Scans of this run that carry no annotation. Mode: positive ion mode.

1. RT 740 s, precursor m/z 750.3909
m/z, I
135.001, 7
663.452, 11
664.453, 6
685.438, 16
686.436, 11
693.351, 6
709.382, 100
710.385, 30
711.379, 54
712.388, 12

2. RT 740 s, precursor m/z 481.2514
m/z, I
142.118, 23
308.176, 21
315.162, 25
321.186, 23
356.907, 26
441.291, 100
443.316, 21
478.779, 22
479.253, 35
479.316, 24

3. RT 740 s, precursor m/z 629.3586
m/z, I
84.011, 46
135.006, 69
162.994, 46
165.009, 45
360.339, 45
393.207, 46
451.219, 79
598.939, 53
627.374, 100
627.565, 65

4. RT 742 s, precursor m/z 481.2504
m/z, I
139.079, 46
149.022, 32
158.967, 41
216.930, 41
333.224, 33
347.036, 35
359.127, 66
389.149, 36
396.132, 35
441.298, 100

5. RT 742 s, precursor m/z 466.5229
m/z, I
101.061, 22
129.990, 18
133.022, 19
265.960, 100
281.111, 17
283.167, 23
335.174, 19
463.299, 86
463.777, 58
464.274, 19

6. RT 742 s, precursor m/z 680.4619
m/z, I
439.204, 37
495.264, 100
496.268, 50
551.328, 25
552.329, 26
663.453, 75
664.453, 50
665.461, 26
677.568, 16
678.484, 29

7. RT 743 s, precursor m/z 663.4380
m/z, I
226.951, 5
383.145, 6
439.201, 8
440.201, 8
495.262, 17
551.322, 5
607.397, 8
608.396, 16
661.507, 100
663.447, 29

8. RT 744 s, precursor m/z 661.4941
m/z, I
384.153, 42
439.203, 100
495.267, 97
523.471, 40
552.329, 59
607.394, 49
656.941, 40
658.369, 94
658.503, 49
659.495, 39

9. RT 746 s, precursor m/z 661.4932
m/z, I
439.204, 74
455.234, 58
495.258, 65
549.635, 54
551.322, 100
607.394, 78
658.506, 68
658.546, 78
658.587, 66
659.359, 92

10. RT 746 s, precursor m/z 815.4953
m/z, I
150.128, 15
239.239, 10
248.029, 12
265.252, 11
266.041, 38
267.045, 18
339.286, 19
575.503, 100
576.507, 39
813.705, 10

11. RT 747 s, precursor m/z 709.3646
m/z, I
439.202, 32
495.268, 100
496.266, 28
551.329, 34
552.331, 21
607.398, 15
663.451, 51
664.452, 35
665.455, 18
707.483, 30

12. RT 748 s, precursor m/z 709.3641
m/z, I
226.947, 21
439.201, 32
495.264, 53
496.267, 59
551.329, 51
663.451, 100
664.458, 40
705.211, 20
706.810, 21
707.452, 20

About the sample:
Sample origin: Pseudomonas
Instrument: maXis
Preparation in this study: Bacterial cultures extracted with ethyl acetate or methanol; LC-MS on a maXis qTOF.
Extract: methanol
Title: Pseudomonas Isolates HumanLung CF
Accession: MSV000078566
